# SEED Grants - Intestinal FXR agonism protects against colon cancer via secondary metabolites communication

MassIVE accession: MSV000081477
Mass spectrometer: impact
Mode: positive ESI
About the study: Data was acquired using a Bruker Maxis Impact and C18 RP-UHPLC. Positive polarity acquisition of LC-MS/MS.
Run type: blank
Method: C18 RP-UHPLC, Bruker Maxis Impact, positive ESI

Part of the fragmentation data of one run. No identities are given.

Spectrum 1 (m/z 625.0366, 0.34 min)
622.0290 : 100; 623.0326 : 35; 540.0060 : 15; 477.9879 : 6; 558.0151 : 4; 393.9702 : 4; 541.0081 : 3; 455.9881 : 3; 559.0203 : 2; 475.9934 : 2; 331.9536 : 2; 413.9781 : 2; 415.9723 : 2; 351.9563 : 2; 478.9923 : 1; 311.9453 : 1; 457.9819 : 1; 289.9430 : 1; 373.9625 : 1; 333.9513 : 1; 269.9372 : 1; 247.9348 : 1

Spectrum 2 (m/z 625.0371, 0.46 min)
622.0285 : 100; 623.0316 : 33; 540.0061 : 13; 477.9880 : 6; 558.0170 : 5; 393.9714 : 4; 475.9934 : 4; 455.9889 : 3; 541.0092 : 3; 415.9735 : 3; 413.9798 : 2; 331.9530 : 2; 351.9608 : 1; 290.9316 : 1; 559.0201 : 1; 478.9897 : 1; 457.9811 : 1; 352.9446 : 1

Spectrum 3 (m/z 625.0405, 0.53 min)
622.0292 : 100; 623.0320 : 36; 540.0073 : 15; 477.9898 : 5; 558.0180 : 5; 475.9983 : 4; 541.0084 : 4; 393.9707 : 4; 455.9876 : 3; 413.9763 : 3; 331.9542 : 3; 351.9583 : 2; 415.9734 : 2; 559.0218 : 1; 269.9347 : 1; 290.9282 : 1; 349.9654 : 1; 291.9375 : 1; 245.9381 : 1; 625.0419 : 1; 289.9442 : 1

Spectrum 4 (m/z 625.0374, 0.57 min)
622.0291 : 100; 623.0313 : 31; 540.0069 : 12; 477.9912 : 5; 541.0087 : 4; 393.9703 : 4; 558.0162 : 4; 475.9933 : 4; 455.9866 : 3; 413.9756 : 3; 331.9523 : 3; 415.9736 : 2; 457.9833 : 2; 289.9421 : 1; 269.9384 : 1; 559.0179 : 1; 287.9475 : 1

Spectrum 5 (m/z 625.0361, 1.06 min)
622.0287 : 100; 623.0327 : 33; 540.0048 : 14; 477.9888 : 6; 558.0186 : 5; 393.9705 : 5; 541.0068 : 4; 455.9871 : 3; 475.9927 : 3; 331.9548 : 2; 415.9745 : 2; 413.9744 : 2; 289.9465 : 2; 353.9581 : 1; 457.9832 : 1; 351.9641 : 1

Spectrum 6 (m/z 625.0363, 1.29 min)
622.0287 : 100; 623.0330 : 34; 540.0078 : 17; 477.9894 : 7; 558.0163 : 5; 393.9702 : 4; 541.0108 : 4; 455.9889 : 4; 475.9933 : 3; 413.9765 : 3; 415.9702 : 3; 351.9580 : 2; 331.9534 : 2; 478.9919 : 1; 559.0130 : 1; 289.9446 : 1; 269.9364 : 1

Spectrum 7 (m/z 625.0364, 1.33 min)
622.0285 : 100; 623.0327 : 32; 540.0059 : 14; 477.9900 : 6; 558.0146 : 4; 541.0110 : 4; 475.9935 : 3; 393.9711 : 3; 455.9877 : 3; 331.9540 : 3; 415.9722 : 2; 413.9770 : 2; 478.9922 : 2; 457.9814 : 2; 559.0200 : 1; 289.9430 : 1; 290.9286 : 1; 351.9615 : 1

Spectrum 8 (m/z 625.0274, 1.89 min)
622.0287 : 100; 623.0319 : 34; 540.0071 : 14; 393.9716 : 5; 558.0170 : 5; 477.9891 : 5; 541.0087 : 4; 475.9914 : 4; 455.9857 : 3; 413.9760 : 3; 331.9523 : 2; 415.9694 : 2; 289.9447 : 2; 559.0173 : 1; 478.9869 : 1; 351.9585 : 1; 457.9839 : 1; 476.9993 : 1; 373.9625 : 1

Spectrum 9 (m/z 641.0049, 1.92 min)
602.0330 : 100; 582.0135 : 71; 249.1573 : 58; 456.0039 : 51; 390.9413 : 49; 175.0357 : 46; 194.0286 : 44; 288.9839 : 43; 502.8956 : 41; 287.0144 : 40; 345.0304 : 40

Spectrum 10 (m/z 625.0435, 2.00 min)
622.0283 : 100; 623.0313 : 35; 540.0054 : 15; 477.9917 : 6; 558.0153 : 5; 475.9951 : 5; 541.0115 : 4; 393.9711 : 4; 455.9873 : 3; 413.9789 : 3; 331.9526 : 3; 415.9692 : 2; 351.9594 : 2; 289.9431 : 2; 478.9863 : 2; 457.9846 : 1; 625.0385 : 1; 559.0169 : 1; 290.9320 : 1; 329.9578 : 1

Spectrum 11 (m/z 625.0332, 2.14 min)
622.0287 : 100; 623.0320 : 31; 540.0062 : 13; 477.9899 : 6; 558.0159 : 5; 475.9944 : 4; 541.0066 : 4; 455.9891 : 3; 415.9758 : 3; 393.9721 : 3; 413.9767 : 2; 331.9535 : 2; 351.9579 : 2; 478.9930 : 1; 457.9837 : 1; 289.9443 : 1

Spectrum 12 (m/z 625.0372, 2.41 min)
622.0291 : 100; 623.0330 : 34; 540.0070 : 13; 477.9891 : 6; 541.0076 : 5; 558.0179 : 5; 393.9706 : 4; 475.9940 : 4; 455.9856 : 3; 331.9539 : 3; 413.9772 : 2; 415.9725 : 2; 269.9364 : 1; 289.9432 : 1; 478.9876 : 1; 351.9608 : 1; 559.0197 : 1; 353.9546 : 1; 247.9333 : 1; 457.9832 : 1

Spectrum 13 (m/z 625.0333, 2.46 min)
622.0291 : 100; 623.0320 : 32; 540.0081 : 14; 477.9894 : 5; 558.0189 : 4; 393.9703 : 4; 455.9857 : 3; 415.9737 : 3; 475.9935 : 3; 541.0087 : 3; 331.9523 : 2; 413.9776 : 2; 289.9426 : 2; 478.9939 : 2; 290.9252 : 1; 351.9619 : 1; 287.9513 : 1; 457.9893 : 1

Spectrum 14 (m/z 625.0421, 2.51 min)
622.0289 : 100; 623.0328 : 33; 540.0059 : 16; 558.0176 : 6; 477.9898 : 5; 393.9699 : 5; 475.9927 : 5; 541.0102 : 3; 455.9874 : 3; 413.9790 : 3; 331.9551 : 2; 415.9740 : 2; 351.9604 : 2; 373.9654 : 2; 245.9370 : 1; 353.9545 : 1; 457.9857 : 1; 395.9686 : 1; 625.0335 : 1; 290.9283 : 1

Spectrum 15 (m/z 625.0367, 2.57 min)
622.0283 : 100; 623.0323 : 33; 540.0070 : 13; 477.9882 : 5; 558.0176 : 4; 393.9711 : 4; 541.0060 : 4; 475.9925 : 3; 455.9875 : 2; 413.9759 : 2; 331.9524 : 2; 351.9606 : 2; 415.9719 : 2; 559.0201 : 1; 478.9858 : 1; 289.9421 : 1; 269.9374 : 1; 329.9587 : 1; 456.9901 : 1; 245.9388 : 1; 395.9649 : 1; 457.9818 : 1

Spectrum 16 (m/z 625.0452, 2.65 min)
622.0286 : 100; 623.0316 : 37; 540.0050 : 14; 477.9895 : 7; 558.0175 : 5; 393.9697 : 4; 475.9924 : 3; 541.0088 : 3; 455.9859 : 3; 413.9769 : 2; 415.9740 : 2; 331.9539 : 2; 351.9612 : 2; 559.0169 : 1; 269.9352 : 1; 478.9863 : 1; 457.9822 : 1; 290.9267 : 1; 289.9421 : 1; 391.9719 : 1

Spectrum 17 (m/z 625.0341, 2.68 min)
622.0291 : 100; 623.0319 : 29; 540.0063 : 11; 477.9913 : 5; 558.0175 : 5; 393.9703 : 4; 541.0080 : 4; 475.9925 : 3; 455.9908 : 3; 413.9776 : 3; 331.9547 : 2; 351.9574 : 2; 415.9730 : 2; 559.0244 : 1; 373.9650 : 1; 478.9895 : 1; 457.9873 : 1; 291.9387 : 1

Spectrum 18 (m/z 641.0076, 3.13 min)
602.0232 : 100; 397.8589 : 51; 479.9425 : 45; 463.9791 : 41; 303.0406 : 39; 471.4086 : 39; 316.9779 : 38; 228.9532 : 37; 520.0134 : 37; 156.9969 : 36; 330.9353 : 35; 497.9822 : 34; 513.0058 : 33; 236.9860 : 32; 135.0042 : 31; 285.1151 : 31; 451.8447 : 31; 158.0180 : 30; 500.5474 : 29; 410.8889 : 28; 265.9519 : 27

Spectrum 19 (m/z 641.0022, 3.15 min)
602.0184 : 100; 622.0275 : 44; 582.0155 : 41; 516.3859 : 30; 371.9881 : 29; 167.0204 : 28; 527.0774 : 28; 335.8084 : 28; 513.0781 : 28; 278.9698 : 27; 190.9691 : 27; 263.9437 : 25; 610.8381 : 25; 260.9273 : 23; 565.8588 : 23; 323.1454 : 23; 434.8845 : 23; 456.9235 : 23; 298.9530 : 22; 480.9864 : 22

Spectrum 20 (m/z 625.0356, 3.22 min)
622.0284 : 100; 623.0323 : 33; 540.0071 : 12; 477.9905 : 6; 558.0149 : 5; 475.9941 : 3; 393.9694 : 3; 541.0106 : 3; 455.9883 : 2; 413.9768 : 2; 415.9702 : 2; 331.9521 : 2; 478.9904 : 2; 559.0191 : 1; 457.9809 : 1; 289.9442 : 1

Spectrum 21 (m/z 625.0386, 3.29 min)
622.0296 : 100; 623.0316 : 37; 540.0072 : 15; 477.9908 : 6; 558.0215 : 5; 541.0099 : 4; 393.9687 : 4; 475.9915 : 4; 455.9911 : 2; 351.9597 : 2; 331.9539 : 2; 415.9705 : 2; 413.9798 : 2; 289.9426 : 2; 559.0217 : 1; 478.9940 : 1; 457.9794 : 1; 542.0067 : 1; 246.9208 : 1; 353.9572 : 1; 245.9373 : 1; 287.9487 : 1; 476.9921 : 1; 329.9587 : 1

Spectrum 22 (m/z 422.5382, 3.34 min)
167.0208 : 100; 98.9739 : 77; 149.0104 : 72; 224.9911 : 57; 318.9964 : 48; 185.0423 : 44; 169.0181 : 43; 243.0130 : 43; 246.9288 : 41; 283.1007 : 40; 413.9786 : 40; 236.9923 : 40; 393.9656 : 38; 258.9857 : 37; 312.9680 : 36; 134.9981 : 34; 210.0460 : 34; 236.9564 : 34; 377.0159 : 33; 415.7881 : 32; 414.0123 : 31

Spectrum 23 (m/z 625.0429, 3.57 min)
622.0288 : 100; 623.0308 : 33; 540.0052 : 14; 477.9896 : 6; 558.0167 : 4; 455.9862 : 4; 475.9933 : 3; 393.9702 : 3; 541.0092 : 3; 413.9789 : 2; 331.9550 : 2; 478.9890 : 2; 351.9602 : 2; 415.9755 : 2; 559.0195 : 1; 309.9510 : 1; 353.9566 : 1; 291.9424 : 1; 373.9615 : 1; 247.9318 : 1

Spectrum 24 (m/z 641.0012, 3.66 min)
602.0212 : 100; 330.9279 : 48; 538.0036 : 47; 412.8859 : 43; 416.9329 : 43; 421.8832 : 43; 370.9508 : 41; 542.0341 : 41; 603.0302 : 41; 327.9240 : 37; 373.9366 : 37; 445.0890 : 36; 542.9238 : 36; 514.2341 : 35; 492.9951 : 35; 279.1157 : 34; 472.9269 : 33; 330.7885 : 32; 471.9754 : 31; 132.9846 : 30; 291.0208 : 30; 254.0788 : 29

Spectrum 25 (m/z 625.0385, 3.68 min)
622.0290 : 100; 623.0316 : 34; 540.0062 : 12; 558.0189 : 7; 477.9867 : 6; 455.9897 : 4; 475.9931 : 3; 541.0078 : 3; 393.9730 : 3; 413.9736 : 3; 331.9516 : 3; 478.9903 : 2; 415.9742 : 2; 351.9633 : 2; 290.9274 : 2; 559.0190 : 1; 269.9394 : 1; 457.9866 : 1; 291.9358 : 1

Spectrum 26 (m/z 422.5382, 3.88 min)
131.0025 : 100; 167.0253 : 74; 393.9630 : 51; 149.0125 : 47; 271.0429 : 38; 417.9770 : 37; 345.0906 : 36; 297.9971 : 35; 300.0737 : 35; 330.0084 : 34; 263.0325 : 34; 371.8152 : 33; 186.9686 : 33; 224.0819 : 32; 287.9416 : 32; 164.9848 : 31; 336.9418 : 31; 259.9169 : 30; 308.8593 : 30; 278.8979 : 29; 320.9835 : 29; 308.9705 : 29; 270.9216 : 29; 310.9538 : 28; 290.9551 : 28; 309.9565 : 28; 248.0023 : 28; 339.0016 : 28

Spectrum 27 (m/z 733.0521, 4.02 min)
622.0303 : 100; 644.0092 : 63; 540.9630 : 31; 623.0424 : 25; 149.0116 : 23; 377.0137 : 18; 131.0010 : 17; 668.5661 : 15; 541.2471 : 14; 167.0280 : 14; 679.9828 : 14; 185.0321 : 13; 488.8813 : 13; 472.7333 : 13; 511.2235 : 13; 428.1298 : 12; 378.0203 : 12; 397.9065 : 12; 134.0225 : 12; 233.0531 : 12; 622.2728 : 11; 466.9193 : 11; 175.0439 : 11; 247.0418 : 11; 319.9976 : 11; 365.9390 : 11; 249.0812 : 11; 494.9229 : 10

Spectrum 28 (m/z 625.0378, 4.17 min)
622.0286 : 100; 623.0311 : 36; 540.0063 : 14; 477.9914 : 7; 558.0189 : 5; 541.0080 : 5; 393.9718 : 4; 455.9868 : 3; 475.9926 : 3; 413.9760 : 3; 415.9718 : 2; 331.9515 : 2; 351.9637 : 2; 559.0196 : 1; 289.9432 : 1; 269.9372 : 1

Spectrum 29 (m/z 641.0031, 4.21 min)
602.0195 : 100; 86.0971 : 56; 582.0156 : 45; 239.9969 : 30; 623.0384 : 29; 204.0413 : 28; 637.9603 : 25; 236.9839 : 25; 149.0202 : 24; 272.9399 : 24; 370.9646 : 23; 470.9500 : 23; 520.0059 : 23; 603.0247 : 23; 316.9471 : 23; 612.2298 : 22; 291.0107 : 22; 460.9038 : 22; 307.9821 : 21; 407.0265 : 21; 507.0443 : 21; 248.9838 : 20; 526.9149 : 19

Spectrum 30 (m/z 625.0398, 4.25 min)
622.0280 : 100; 623.0314 : 34; 540.0070 : 14; 477.9898 : 5; 558.0168 : 5; 475.9945 : 4; 541.0082 : 3; 393.9675 : 3; 455.9897 : 3; 415.9727 : 2; 331.9525 : 2; 413.9794 : 2; 478.9885 : 2; 395.9674 : 1; 351.9595 : 1; 559.0204 : 1; 289.9439 : 1; 457.9789 : 1; 311.9460 : 1; 373.9612 : 1

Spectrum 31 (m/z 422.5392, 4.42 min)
131.0029 : 100; 167.0215 : 90; 149.0106 : 84; 351.9636 : 57; 371.9783 : 44; 335.1900 : 40; 118.9987 : 38; 295.0092 : 37; 223.0464 : 35; 270.0083 : 34; 164.9577 : 32; 331.8342 : 32; 393.9602 : 32; 227.0598 : 31; 287.0705 : 31; 224.9774 : 30; 207.0070 : 30; 329.0668 : 30; 183.9440 : 29; 137.0172 : 28; 388.9648 : 28; 283.1788 : 28; 181.1327 : 28; 216.9230 : 28; 191.9101 : 27; 343.0164 : 27; 131.0596 : 27; 229.9183 : 27

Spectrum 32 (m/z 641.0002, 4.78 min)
602.0251 : 100; 269.0091 : 23; 277.0186 : 20; 557.0707 : 18; 490.8730 : 18; 516.9222 : 16; 484.9835 : 16; 255.9750 : 15; 167.0208 : 15; 621.9644 : 15; 353.1649 : 14; 345.2025 : 14; 228.1000 : 14; 283.0438 : 14; 286.9909 : 14; 470.9614 : 14; 409.0732 : 13; 415.9105 : 13; 637.9720 : 13; 599.9536 : 13; 292.9660 : 12; 355.3719 : 12; 541.0706 : 12; 564.7418 : 12; 446.0098 : 12

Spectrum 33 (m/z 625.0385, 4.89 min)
622.0278 : 100; 623.0319 : 36; 540.0065 : 16; 477.9908 : 5; 558.0172 : 5; 475.9911 : 4; 541.0104 : 4; 393.9702 : 3; 455.9869 : 3; 289.9433 : 2; 331.9521 : 2; 413.9755 : 2; 415.9711 : 2; 351.9606 : 2; 478.9914 : 2; 559.0201 : 2; 287.9504 : 1; 333.9498 : 1; 269.9375 : 1; 290.9288 : 1

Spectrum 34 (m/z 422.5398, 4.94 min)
167.0252 : 100; 185.0329 : 64; 149.0126 : 53; 134.9945 : 45; 364.3802 : 41; 331.9450 : 40; 133.0196 : 34; 276.9716 : 34; 126.9711 : 34; 270.9065 : 32; 100.9723 : 32; 415.9854 : 32; 195.0285 : 31; 255.9664 : 29; 264.9684 : 29; 352.9420 : 28; 219.0380 : 28; 406.0037 : 28; 147.0884 : 26; 321.0525 : 26; 381.0931 : 26; 302.9409 : 25; 106.9026 : 25; 230.9862 : 24; 320.9328 : 24; 196.8866 : 24; 331.1016 : 24; 275.9363 : 24

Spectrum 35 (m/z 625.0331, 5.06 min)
622.0286 : 100; 623.0312 : 34; 540.0059 : 14; 558.0146 : 5; 477.9904 : 5; 393.9715 : 4; 541.0093 : 3; 475.9934 : 3; 413.9770 : 3; 455.9888 : 2; 331.9534 : 2; 415.9735 : 2; 351.9598 : 1; 559.0162 : 1; 457.9813 : 1; 478.9864 : 1; 269.9373 : 1

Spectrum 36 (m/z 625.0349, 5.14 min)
622.0287 : 100; 623.0308 : 31; 540.0052 : 12; 477.9892 : 5; 558.0190 : 5; 393.9705 : 3; 475.9932 : 3; 455.9849 : 3; 413.9784 : 2; 331.9525 : 2; 541.0099 : 2; 415.9732 : 2; 351.9578 : 2; 289.9443 : 1; 290.9298 : 1; 457.9836 : 1; 478.9904 : 1; 559.0148 : 1; 274.9315 : 1; 291.9429 : 1

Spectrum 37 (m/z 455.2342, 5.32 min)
182.0959 : 100; 183.1008 : 98; 184.1090 : 8; 167.0827 : 7; 316.9637 : 6; 167.0286 : 6; 304.1052 : 6; 397.2274 : 6; 99.0110 : 6; 226.9350 : 6; 182.1597 : 5; 136.9180 : 5; 162.0523 : 5; 182.1361 : 5; 320.9025 : 5; 395.2320 : 5; 207.9588 : 5; 210.9639 : 5; 331.9990 : 5; 418.0003 : 5; 334.9876 : 5; 317.9375 : 5; 235.0137 : 5; 347.3812 : 4; 296.9497 : 4; 149.0596 : 4; 278.8979 : 4; 189.0166 : 4

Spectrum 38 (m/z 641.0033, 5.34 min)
602.0258 : 100; 390.8999 : 35; 451.4169 : 29; 115.9559 : 27; 287.0730 : 26; 622.0496 : 25; 113.9651 : 24; 130.9987 : 23; 112.9922 : 23; 327.1030 : 23; 340.8336 : 22; 313.0161 : 22; 517.9448 : 19; 423.1618 : 19; 615.9426 : 19; 458.0559 : 18; 167.0255 : 18; 247.1658 : 18; 439.0199 : 17; 601.9377 : 17

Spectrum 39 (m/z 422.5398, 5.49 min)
167.0226 : 100; 131.0003 : 78; 149.0124 : 72; 153.0045 : 33; 268.9463 : 28; 393.9705 : 28; 328.0042 : 28; 205.9960 : 26; 310.9773 : 25; 229.9883 : 23; 192.9717 : 23; 240.9445 : 23; 308.8503 : 23; 377.9079 : 22; 380.9766 : 22; 210.0463 : 22; 257.1268 : 22; 411.9987 : 22; 198.9987 : 21; 119.0035 : 21; 206.8282 : 21; 223.0515 : 21; 303.8477 : 21; 116.9905 : 20; 320.0096 : 20; 262.9687 : 19; 330.9762 : 19; 380.0257 : 19

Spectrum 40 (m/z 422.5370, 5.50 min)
149.0169 : 100; 319.0173 : 78; 238.0222 : 75; 130.9994 : 72; 195.9838 : 72; 274.9335 : 69; 132.9970 : 64; 167.0441 : 64; 282.9709 : 62; 152.8865 : 61; 175.0290 : 61; 175.1161 : 61; 167.0225 : 58; 258.9636 : 55; 130.8887 : 53; 295.3017 : 52; 367.0121 : 51; 175.0151 : 50; 224.0019 : 50; 332.9209 : 50; 203.0207 : 48; 348.3541 : 45

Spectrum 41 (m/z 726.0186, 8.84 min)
679.4656 : 100; 563.3755 : 75; 447.2955 : 68; 389.2470 : 46; 175.1298 : 44; 289.8783 : 43; 313.1912 : 43; 100.0879 : 36; 602.8381 : 36; 680.4362 : 35; 162.9083 : 34; 184.9262 : 34; 371.2428 : 33; 186.1279 : 32; 606.6015 : 31; 173.0141 : 30; 256.1624 : 29; 554.1954 : 29; 117.0911 : 29; 387.9266 : 28; 177.1389 : 27; 519.8293 : 27; 540.0093 : 27

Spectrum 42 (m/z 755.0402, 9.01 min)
447.2932 : 100; 175.1334 : 61; 331.2100 : 43; 505.3272 : 43; 737.5004 : 36; 389.2600 : 35; 680.4814 : 33; 622.4235 : 30; 313.2114 : 24; 561.3541 : 23; 197.1162 : 22; 273.1640 : 21; 392.7636 : 21; 448.2995 : 20; 205.0131 : 20; 115.0778 : 20; 429.2854 : 19; 621.4664 : 19; 244.1840 : 18; 563.3703 : 17; 354.9429 : 16; 537.6859 : 16; 738.4969 : 15; 139.0479 : 15; 680.4072 : 15; 711.7265 : 15; 157.1171 : 15; 621.4300 : 15

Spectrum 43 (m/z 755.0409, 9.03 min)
563.3696 : 100; 679.4542 : 84; 505.3354 : 73; 233.1770 : 69; 389.2625 : 47; 175.1312 : 46; 564.3737 : 46; 115.0731 : 39; 561.3719 : 35; 311.2949 : 34; 621.4306 : 31; 438.9946 : 30; 447.2954 : 30; 100.0859 : 30; 737.5085 : 30; 253.0334 : 29; 261.1317 : 29; 264.2706 : 29; 712.5085 : 27; 718.6623 : 27; 191.1268 : 27; 249.1289 : 27; 448.2828 : 25; 241.1001 : 25; 231.9086 : 24; 251.1982 : 24; 222.9747 : 24; 231.1627 : 23

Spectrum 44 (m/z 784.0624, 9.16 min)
737.4952 : 100; 117.0930 : 95; 447.2989 : 71; 622.4280 : 61; 679.4650 : 59; 233.1747 : 55; 371.2333 : 47; 186.1247 : 46; 505.3411 : 46; 175.1313 : 44; 563.3702 : 40; 487.3279 : 40; 391.2520 : 39; 445.2749 : 36; 99.0820 : 35; 87.0478 : 34; 157.0497 : 30; 235.1817 : 29; 331.2828 : 29; 244.1696 : 28; 638.8756 : 27; 621.4672 : 27; 432.8226 : 27; 157.1261 : 26; 506.3317 : 26; 329.2000 : 26; 781.7430 : 26; 621.4167 : 26

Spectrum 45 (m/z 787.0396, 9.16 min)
787.0406 : 100; 448.2941 : 22; 563.3903 : 17; 389.2548 : 15; 737.4983 : 12; 255.1549 : 12; 447.2883 : 12; 184.0800 : 12; 505.3347 : 11; 680.4632 : 11; 679.4530 : 10; 620.4011 : 10; 284.8149 : 8; 157.1209 : 8; 457.8272 : 8; 137.0959 : 8; 591.0083 : 7; 371.2397 : 7; 621.3972 : 7; 504.3085 : 7; 623.4248 : 7; 402.0640 : 7; 313.2019 : 7; 203.1268 : 6; 222.0712 : 6; 268.8221 : 6; 536.7767 : 6; 661.4654 : 6

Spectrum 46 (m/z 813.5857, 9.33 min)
621.4200 : 100; 563.3769 : 90; 505.3340 : 87; 737.4946 : 71; 564.3875 : 62; 157.1201 : 61; 796.5519 : 58; 331.2075 : 54; 795.5403 : 53; 175.1385 : 52; 117.0909 : 51; 118.0910 : 50; 284.8162 : 48; 679.4559 : 48; 389.2542 : 46; 233.1745 : 43; 680.4619 : 42; 313.2046 : 39; 619.4001 : 39; 448.2987 : 38; 447.2885 : 35; 506.3423 : 34; 603.4077 : 29; 781.5305 : 28; 285.8148 : 27; 367.2671 : 27; 98.9294 : 26; 449.8760 : 24

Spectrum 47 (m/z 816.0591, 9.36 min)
816.0637 : 100; 505.3376 : 29; 447.2892 : 20; 563.3716 : 15; 331.2096 : 13; 737.4969 : 12; 679.4664 : 12; 795.5290 : 11; 389.2524 : 10; 796.5416 : 9; 557.1195 : 8; 506.3492 : 7; 117.0922 : 7; 622.4052 : 7; 748.5322 : 7; 677.4442 : 7; 795.5721 : 7; 175.1472 : 6; 87.0476 : 6; 739.5118 : 6; 185.8964 : 6; 227.0288 : 5; 314.2036 : 5; 680.4585 : 5; 177.1148 : 5; 252.2715 : 5; 309.2476 : 5; 230.9866 : 5

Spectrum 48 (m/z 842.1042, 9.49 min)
679.4551 : 100; 447.2952 : 95; 563.3807 : 76; 175.1346 : 69; 389.2494 : 54; 795.5397 : 53; 505.3339 : 51; 313.1961 : 46; 621.4164 : 46; 291.2163 : 42; 284.8149 : 39; 738.5025 : 38; 115.0761 : 27; 157.1190 : 27; 564.3817 : 27; 117.0907 : 27; 233.1762 : 27; 737.5007 : 26; 331.2097 : 23; 680.4639 : 20; 273.1877 : 20; 735.4805 : 15; 622.4175 : 15; 332.2216 : 15; 445.2828 : 14; 118.0997 : 14; 186.1290 : 13; 115.1108 : 13

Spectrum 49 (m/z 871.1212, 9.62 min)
233.1788 : 100; 389.2503 : 96; 621.4285 : 75; 505.3398 : 73; 853.5813 : 59; 563.3802 : 54; 447.2913 : 49; 737.5020 : 49; 795.5500 : 46; 854.6102 : 40; 622.4203 : 39; 679.4606 : 35; 273.2059 : 34; 157.1245 : 33; 215.1268 : 33; 187.1328 : 30; 117.0920 : 27; 115.0789 : 27; 736.4859 : 26; 331.2066 : 25; 371.2425 : 24; 738.5079 : 24; 387.2462 : 24; 796.5258 : 24; 273.1854 : 23; 134.9679 : 23; 785.3925 : 21; 216.1732 : 21

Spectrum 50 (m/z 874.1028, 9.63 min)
874.1011 : 100; 447.2942 : 17; 505.3356 : 15; 795.5396 : 13; 737.5020 : 13; 621.4161 : 11; 389.2483 : 10; 796.5450 : 9; 853.5797 : 8; 679.4608 : 8; 117.0937 : 7; 563.3702 : 7; 175.1344 : 7; 545.3162 : 6; 233.1709 : 6; 206.1426 : 6; 313.1984 : 6; 503.3268 : 5; 622.4113 : 5; 448.2899 : 5; 445.2751 : 5; 157.1188 : 5; 680.4647 : 4; 331.2182 : 4; 284.8183 : 4; 215.1529 : 4; 621.5093 : 4; 371.2361 : 4

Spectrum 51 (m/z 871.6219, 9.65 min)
505.3311 : 100; 117.0935 : 99; 563.3729 : 95; 795.5414 : 88; 447.2958 : 82; 737.5058 : 75; 621.4128 : 71; 233.1803 : 66; 622.4201 : 58; 796.5489 : 52; 679.4565 : 51; 853.5916 : 51; 564.3767 : 51; 175.1344 : 49; 389.2552 : 46; 506.3369 : 46; 314.2043 : 36; 215.1651 : 35; 313.1979 : 35; 159.1367 : 33; 157.1240 : 32; 331.2085 : 32; 291.2167 : 31; 115.0780 : 29; 448.2913 : 28; 680.4585 : 27; 349.2673 : 27; 854.5923 : 27
